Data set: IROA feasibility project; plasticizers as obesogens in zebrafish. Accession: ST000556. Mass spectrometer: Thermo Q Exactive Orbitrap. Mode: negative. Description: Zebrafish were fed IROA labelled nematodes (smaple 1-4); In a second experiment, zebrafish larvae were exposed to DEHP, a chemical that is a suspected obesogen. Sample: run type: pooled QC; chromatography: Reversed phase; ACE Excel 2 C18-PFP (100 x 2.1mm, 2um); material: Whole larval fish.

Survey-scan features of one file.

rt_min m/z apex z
0.05 135.042 3.6e5 -
0.05 120.032 2.2e5 -
0.05 134.047 7.0e4 -
0.06 84.951 2.5e5 -
0.06 205.840 2.3e5 -
0.06 93.020 2.1e5 -
0.06 207.837 2.0e5 -
0.06 123.902 1.8e5 -
0.06 145.942 1.6e5 -
0.06 191.883 8.6e4 -
0.06 134.865 4.8e5 -
0.06 132.868 4.7e5 -
0.06 165.041 1.6e5 -
0.06 158.847 1.5e5 -
0.06 804.577 1.5e5 -
0.06 116.928 1.4e5 -
0.06 125.900 1.0e5 -
0.06 166.833 7.5e4 -
0.06 128.878 5.2e5 -
0.06 138.907 3.4e5 -
0.06 326.902 3.3e5 -
0.06 92.928 2.6e5 -
0.06 248.960 2.5e5 -
0.06 248.887 2.0e5 -
0.06 94.925 1.8e5 -
0.06 136.863 1.8e5 -
0.06 174.865 1.4e5 -
0.06 178.904 1.3e5 -
0.06 316.874 1.3e5 -
0.06 92.919 1.1e5 -
0.06 472.835 1.0e5 -
0.06 167.871 9.2e4 -
0.06 168.876 8.9e4 -
0.06 134.914 7.7e4 -
0.06 130.875 7.0e4 -
0.07 188.933 5.7e5 -
0.07 143.939 5.6e5 -
0.07 144.943 5.2e5 -
0.07 320.887 4.8e5 -
0.07 180.973 4.1e5 -
0.07 240.910 3.6e5 1
0.07 408.787 2.8e5 -
0.07 316.802 2.2e5 -
0.07 154.974 2.2e5 -
0.07 262.858 2.2e5 -
0.07 298.835 2.2e5 -
0.07 196.895 2.0e5 -
0.07 189.931 1.9e5 -
0.07 178.978 1.8e5 -
0.07 318.798 1.8e5 -
0.07 334.862 1.7e5 -
0.07 306.867 1.6e5 -
0.07 476.776 1.6e5 -
0.07 376.850 1.5e5 -
0.07 121.029 1.4e5 -
0.07 148.919 1.2e5 -
0.07 147.939 1.2e5 -
0.07 404.845 1.2e5 -
0.07 152.978 1.2e5 -
0.07 482.790 1.0e5 -
0.07 203.937 9.9e4 -
0.07 164.957 9.8e4 -
0.07 335.861 9.6e4 -
0.07 300.832 9.3e4 -
0.07 333.859 9.2e4 -
0.07 388.874 8.8e4 -
0.07 194.924 8.5e4 -
0.07 177.900 8.4e4 -
0.07 324.835 7.3e4 -
0.07 128.975 6.9e4 -
0.07 99.949 6.8e4 -
0.07 252.830 6.7e4 -
0.07 100.953 6.6e4 -
0.07 96.969 3.9e5 -
0.07 84.008 2.4e5 -
0.07 141.030 1.8e5 -
0.07 125.036 1.5e5 -
0.07 114.019 1.3e5 -
0.07 111.020 1.2e5 -
0.07 122.036 1.0e5 -
0.07 107.025 9.7e4 -
0.07 98.024 9.2e4 -
0.07 116.035 8.7e4 -
0.07 108.020 8.0e4 -
0.07 231.932 6.5e4 -
0.08 188.913 3.7e5 -
0.08 232.902 3.6e5 -
0.08 103.003 2.3e5 -
0.08 130.014 2.1e5 -
0.08 144.923 1.6e5 -
0.08 322.898 1.6e5 -
0.08 178.884 1.5e5 -
0.08 173.926 1.1e5 -
0.08 124.028 8.6e4 -
0.08 112.004 8.0e4 -
0.08 129.936 7.9e4 -
0.08 75.008 7.8e4 -
0.08 238.891 7.7e4 -
0.08 171.910 1.1e5 -
0.08 148.025 7.7e4 -
0.08 85.004 3.5e5 -
0.09 92.025 8.6e4 -
0.11 195.810 1.0e5 -
0.11 197.807 1.2e5 -
0.11 146.946 1.0e5 -
0.11 92.025 1.2e5 -
0.12 132.030 9.6e4 -
0.14 92.025 1.3e5 -
0.14 138.031 6.9e4 -
0.15 88.965 1.1e5 -
0.15 85.004 5.0e5 -
0.15 72.992 3.7e5 -
0.15 88.899 9.4e4 -
0.16 92.025 1.2e5 -
0.18 103.014 8.9e4 -
0.22 88.902 6.6e4 -
0.22 89.075 1.6e5 -
0.22 88.899 1.5e5 -
0.22 112.999 8.4e4 -
0.23 89.075 1.6e5 -
0.23 198.936 1.4e5 -
0.23 88.983 1.7e5 -
0.26 89.075 1.6e5 -
0.28 89.075 1.5e5 -
0.34 88.965 1.3e5 -
0.37 128.980 6.5e4 -
0.38 228.959 1.8e5 -
0.38 89.075 1.5e5 -
0.38 118.998 3.9e5 -
0.38 89.010 1.4e5 -
0.40 89.075 1.2e5 -
0.41 186.965 7.4e4 -
0.41 88.003 2.3e5 -
0.41 88.901 1.3e5 -
0.41 201.968 7.6e4 -
0.44 88.899 1.0e5 -
0.45 89.075 1.4e5 -
0.45 176.936 9.3e4 -
0.45 88.901 7.6e4 -
0.48 312.942 1.4e5 -
0.49 89.076 1.2e5 -
0.50 90.992 2.6e5 -
0.50 117.986 9.5e4 -
0.50 156.975 3.8e5 1
0.51 84.990 1.2e5 -
0.51 89.075 9.8e4 -
0.54 134.994 8.2e4 -
0.56 178.984 8.7e4 -
0.56 220.939 3.9e5 -
0.57 160.842 2.4e5 -
0.57 162.839 2.0e5 -
0.57 164.836 7.0e4 -
0.58 170.871 8.7e4 -
0.58 89.075 1.2e5 -
0.59 150.946 1.4e5 1
0.59 334.921 1.1e5 -
0.59 132.981 9.9e4 -
0.59 270.943 3.7e5 1
0.59 148.950 3.1e5 -
0.59 246.958 2.8e5 1
0.59 157.963 2.5e5 -
0.59 164.927 2.3e5 -
0.59 330.910 1.9e5 -
0.59 128.968 1.5e5 1
0.59 419.893 9.3e4 -
0.59 318.943 9.2e4 -
0.59 131.984 9.1e4 -
0.59 114.988 4.5e5 -
0.59 85.004 4.1e5 -
0.59 216.930 2.5e5 -
0.59 302.899 2.4e5 -
0.59 264.926 1.5e5 1
0.59 178.948 1.3e5 -
0.59 400.901 1.3e5 1
0.59 374.900 1.3e5 1
0.59 508.887 8.7e4 1
0.59 420.891 7.1e4 1
0.59 284.905 6.9e4 -
0.60 244.964 1.6e5 1
0.60 402.917 4.5e5 1
0.60 418.893 4.1e5 -
0.60 434.870 1.3e5 -
0.60 386.940 1.2e5 -
0.61 370.804 2.3e5 1
0.61 278.907 1.3e5 -
0.61 416.878 1.2e5 1
0.61 346.887 1.0e5 -
0.61 340.801 9.8e4 -
0.61 166.924 8.1e4 -
0.61 354.318 8.0e4 2
0.61 333.310 7.5e4 -
0.61 355.842 6.8e4 -
0.61 278.861 2.9e5 -
0.61 330.822 2.6e5 -
0.61 310.844 2.4e5 1
0.61 289.846 2.2e5 2
0.61 297.833 2.1e5 -
0.61 318.833 1.8e5 -
0.61 309.838 1.8e5 -
0.61 339.842 1.8e5 -
0.61 269.359 1.4e5 -
0.61 268.858 1.4e5 -
0.61 270.854 1.3e5 -
0.61 299.367 1.3e5 -
0.61 270.355 1.2e5 -
0.61 313.844 1.0e5 -
0.61 325.321 1.0e5 -
0.61 88.899 8.7e4 -
0.61 337.816 7.8e4 -
0.61 329.827 7.6e4 -
0.61 331.820 7.5e4 -
0.61 370.309 7.0e4 -
0.61 356.923 2.7e5 1
0.61 372.902 1.2e5 -
0.61 486.884 8.8e4 -
0.61 470.908 7.4e4 -
0.61 338.930 7.2e4 1
0.62 224.950 4.2e5 1
0.62 240.928 3.8e5 -
0.62 238.877 3.4e5 -
0.62 206.973 3.2e5 -
0.62 229.872 2.2e5 -
0.62 222.934 1.5e5 1
0.62 158.925 1.2e5 -
0.62 354.908 1.2e5 1
0.62 284.918 1.1e5 -
0.62 340.947 1.1e5 1
0.62 78.958 8.8e4 -
0.62 209.893 8.3e4 -
0.62 422.897 7.7e4 -
0.62 268.940 6.8e4 -
0.62 259.876 5.3e5 -
0.62 308.914 2.6e5 -
0.62 440.890 1.5e5 -
0.62 408.933 1.5e5 1
0.62 238.891 1.0e5 -
0.62 285.344 9.3e4 -
0.62 240.885 9.1e4 -
0.62 192.913 8.8e4 -
0.62 217.882 8.7e4 -
0.62 321.841 8.1e4 -
0.62 232.896 7.7e4 -
0.62 152.978 6.7e4 -
0.62 360.925 2.5e5 -
0.62 268.953 2.1e5 -
0.62 376.902 1.8e5 -
0.62 428.911 1.0e5 -
0.62 444.889 9.7e4 -
0.62 564.888 8.1e4 -
0.62 496.902 6.9e4 -
0.62 558.875 6.6e4 -
0.63 446.906 5.4e5 1
0.63 424.920 4.7e5 1
0.63 430.927 4.6e5 1
0.63 290.935 3.8e5 1
0.63 514.895 3.6e5 1
0.63 498.915 3.3e5 1
0.63 224.963 3.3e5 -
0.63 582.883 3.0e5 1
0.63 566.901 2.8e5 1
0.63 128.981 1.8e5 -
0.63 634.889 1.5e5 1
0.63 786.847 1.2e5 -
0.63 702.880 1.1e5 -
0.63 770.869 8.8e4 -
0.63 84.990 3.6e5 -
0.63 648.878 2.3e5 -
0.63 650.874 2.1e5 -
0.63 358.922 1.9e5 -
0.63 718.861 1.6e5 -
0.63 448.892 1.5e5 -
0.63 854.829 9.5e4 -
0.63 652.859 7.1e4 -
0.63 450.907 3.1e5 -
0.63 518.896 2.6e5 1
0.63 586.880 1.9e5 1
0.63 858.838 8.0e4 1
0.63 462.878 7.4e4 -
0.63 721.866 7.0e4 -
0.63 720.844 6.6e4 -
0.63 155.991 6.6e4 -
0.64 382.921 3.6e5 1
0.64 334.924 2.9e5 -
0.64 208.937 1.8e5 -
0.64 262.919 1.4e5 -
0.64 722.858 1.3e5 1
0.64 516.877 1.2e5 -
0.64 790.848 9.9e4 1
0.64 320.889 6.9e4 -
0.64 456.864 6.5e4 -
0.64 390.893 4.6e5 1
0.64 458.880 3.8e5 -
0.64 526.868 2.7e5 -
0.64 594.855 2.2e5 -
0.64 380.903 2.1e5 1
0.64 730.833 1.6e5 -
0.64 98.955 1.2e5 -
0.64 232.935 1.2e5 -
0.64 584.867 1.1e5 1
0.64 758.872 1.0e5 2
0.64 542.839 9.4e4 -
0.64 826.858 8.6e4 -
0.64 342.897 7.5e4 -
0.64 388.876 7.3e4 -
0.64 298.906 7.2e4 -
0.64 247.948 6.8e4 -
0.64 792.856 5.2e5 1
0.64 740.847 4.8e5 1
0.64 808.837 3.6e5 -
0.64 860.845 2.8e5 -
0.64 876.826 2.0e5 1
0.64 662.841 1.8e5 -
0.64 766.856 1.8e5 -
0.64 800.851 1.7e5 -
0.64 928.840 1.6e5 -
0.64 654.866 1.6e5 -
0.64 834.846 1.5e5 -
0.64 552.860 1.5e5 -
0.64 330.906 1.4e5 -
0.64 756.821 1.4e5 -
0.64 270.892 1.4e5 -
0.64 944.814 1.3e5 -
0.64 406.866 1.2e5 -
0.64 338.878 1.1e5 -
0.64 866.804 1.1e5 -
0.64 698.868 1.1e5 -
0.64 466.880 1.0e5 -
0.64 690.884 1.0e5 -
0.64 746.801 1.0e5 -
0.64 474.854 1.0e5 -
0.64 774.846 9.6e4 -
0.64 902.832 9.0e4 -
0.64 806.820 8.5e4 -
0.64 602.856 8.4e4 -
0.64 814.788 8.1e4 -
0.64 670.845 7.4e4 -
0.64 803.820 7.2e4 -
0.65 798.815 1.8e5 -
0.65 620.844 1.8e5 -
0.65 196.947 1.4e5 -
0.65 484.871 1.4e5 -
0.65 688.834 1.3e5 -
0.65 824.809 9.8e4 -
0.65 416.883 8.5e4 -
0.65 534.868 7.7e4 -
0.65 960.784 6.8e4 -
0.65 882.773 6.7e4 -
0.65 580.865 2.5e5 -
0.65 782.831 1.5e5 -
0.65 610.825 1.0e5 -
0.65 348.893 1.0e5 -
0.65 716.844 9.9e4 -
0.65 280.906 9.2e4 -
0.65 784.832 7.0e4 -
0.65 322.891 4.9e5 -
0.65 444.892 4.6e5 -
0.65 390.881 4.0e5 -
0.65 304.903 3.3e5 -
0.65 512.878 3.2e5 -
0.65 636.826 2.8e5 -
0.65 236.916 2.5e5 -
0.65 392.879 2.3e5 -
0.65 324.890 2.0e5 -
0.65 626.801 1.9e5 -
0.65 352.912 1.7e5 -
0.65 596.842 1.4e5 -
0.65 244.888 1.0e5 -
0.66 146.946 5.5e5 -
0.66 424.833 5.2e5 -
0.66 434.861 4.7e5 -
0.66 490.823 4.3e5 -
0.66 492.819 3.9e5 -
0.66 254.905 3.8e5 -
0.66 300.884 3.4e5 -
0.66 550.779 2.8e5 -
0.66 558.810 2.6e5 -
0.66 380.850 2.5e5 -
0.66 560.806 2.4e5 -
0.66 448.839 2.3e5 -
0.66 450.836 2.2e5 -
0.66 382.849 2.1e5 -
0.66 566.754 1.8e5 -
0.66 426.828 1.6e5 -
0.66 284.925 1.5e5 -
0.66 226.887 1.4e5 -
0.66 256.902 1.2e5 -
0.66 154.928 8.4e4 -
0.66 232.915 7.7e4 -
0.66 414.803 5.2e5 -
0.66 422.838 4.7e5 -
0.66 312.863 4.5e5 -
0.66 412.807 4.3e5 -
0.66 482.791 4.1e5 -
0.66 232.896 3.8e5 -
0.66 314.861 3.4e5 -
0.66 480.795 3.3e5 -
0.66 370.824 3.0e5 -
0.66 540.752 2.8e5 -
0.66 358.842 2.7e5 -
0.66 416.801 2.7e5 -
